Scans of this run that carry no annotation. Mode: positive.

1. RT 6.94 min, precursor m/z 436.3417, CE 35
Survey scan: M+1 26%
390.963=100

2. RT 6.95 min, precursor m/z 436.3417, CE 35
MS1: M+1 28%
390.964=100

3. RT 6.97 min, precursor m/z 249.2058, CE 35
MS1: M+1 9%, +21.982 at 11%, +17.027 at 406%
116.971=12 173.068=100 174.076=4 175.048=6 231.037=5

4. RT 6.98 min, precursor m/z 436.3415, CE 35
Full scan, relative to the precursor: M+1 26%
390.948=100

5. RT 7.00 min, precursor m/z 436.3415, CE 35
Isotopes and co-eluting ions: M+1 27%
390.966=100

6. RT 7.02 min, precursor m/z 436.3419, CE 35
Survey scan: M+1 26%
390.920=100

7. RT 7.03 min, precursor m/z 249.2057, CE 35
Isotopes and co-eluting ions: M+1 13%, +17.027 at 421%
101.047=8 115.065=35 117.130=13 173.025=100 174.202=4
175.155=6 230.995=7

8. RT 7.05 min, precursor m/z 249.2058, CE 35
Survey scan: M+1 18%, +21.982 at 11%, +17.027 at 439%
115.002=35 173.006=100 173.940=4 174.937=7 231.028=5

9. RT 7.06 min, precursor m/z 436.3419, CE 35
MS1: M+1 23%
390.929=100

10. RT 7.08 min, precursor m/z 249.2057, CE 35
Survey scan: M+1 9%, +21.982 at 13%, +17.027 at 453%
101.102=6 117.130=11 173.022=100 175.200=5 231.025=5

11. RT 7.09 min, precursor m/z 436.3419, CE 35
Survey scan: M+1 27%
390.934=100

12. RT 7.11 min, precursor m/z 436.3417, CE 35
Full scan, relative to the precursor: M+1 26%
390.950=100

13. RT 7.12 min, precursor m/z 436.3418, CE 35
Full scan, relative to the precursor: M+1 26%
390.970=100

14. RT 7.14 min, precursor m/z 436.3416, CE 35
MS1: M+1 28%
390.972=100

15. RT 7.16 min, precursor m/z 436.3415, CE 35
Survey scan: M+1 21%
390.924=100

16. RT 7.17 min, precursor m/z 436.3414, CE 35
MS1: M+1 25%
390.912=100

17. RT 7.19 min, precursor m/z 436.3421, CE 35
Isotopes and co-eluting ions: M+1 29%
390.936=100

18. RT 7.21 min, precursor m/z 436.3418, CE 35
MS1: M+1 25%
390.966=100

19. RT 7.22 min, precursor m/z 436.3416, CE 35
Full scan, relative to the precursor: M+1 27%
390.959=100

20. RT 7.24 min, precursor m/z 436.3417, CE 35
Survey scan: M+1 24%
390.941=100

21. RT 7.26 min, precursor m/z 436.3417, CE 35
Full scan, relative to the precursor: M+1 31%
390.959=100

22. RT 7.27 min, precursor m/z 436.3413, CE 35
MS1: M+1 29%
390.953=100

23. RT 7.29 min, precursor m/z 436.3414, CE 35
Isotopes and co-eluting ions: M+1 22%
390.974=100

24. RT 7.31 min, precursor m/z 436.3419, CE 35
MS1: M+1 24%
390.945=100

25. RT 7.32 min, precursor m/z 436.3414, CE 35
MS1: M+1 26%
390.923=100

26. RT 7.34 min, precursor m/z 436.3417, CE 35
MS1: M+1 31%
390.895=100

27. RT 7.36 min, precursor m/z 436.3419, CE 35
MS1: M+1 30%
390.948=100

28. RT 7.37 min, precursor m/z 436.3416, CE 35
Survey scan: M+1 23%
390.911=100

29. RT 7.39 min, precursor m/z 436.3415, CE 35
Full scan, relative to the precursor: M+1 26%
390.920=100

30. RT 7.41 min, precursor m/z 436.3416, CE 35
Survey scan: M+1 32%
390.921=100

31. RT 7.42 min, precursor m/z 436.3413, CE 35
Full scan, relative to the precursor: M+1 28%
390.953=100

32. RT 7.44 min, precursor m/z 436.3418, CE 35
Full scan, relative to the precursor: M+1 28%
390.935=100

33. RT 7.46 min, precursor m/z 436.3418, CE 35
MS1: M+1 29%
390.958=100

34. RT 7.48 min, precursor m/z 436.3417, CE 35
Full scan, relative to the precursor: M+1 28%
390.977=100

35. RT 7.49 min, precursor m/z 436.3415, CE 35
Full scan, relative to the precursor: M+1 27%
390.949=100

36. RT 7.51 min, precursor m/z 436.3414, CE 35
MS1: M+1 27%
390.970=100

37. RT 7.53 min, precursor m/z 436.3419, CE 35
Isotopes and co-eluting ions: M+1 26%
390.913=100

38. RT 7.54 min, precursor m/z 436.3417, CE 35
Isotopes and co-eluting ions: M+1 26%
390.981=100

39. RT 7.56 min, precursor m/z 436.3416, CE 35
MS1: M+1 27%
390.931=100

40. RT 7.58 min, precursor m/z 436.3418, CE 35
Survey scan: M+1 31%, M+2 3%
390.925=100

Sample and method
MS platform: LTQ-FT (Thermo Fisher Scientific)
Sample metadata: blank or medium control
Project: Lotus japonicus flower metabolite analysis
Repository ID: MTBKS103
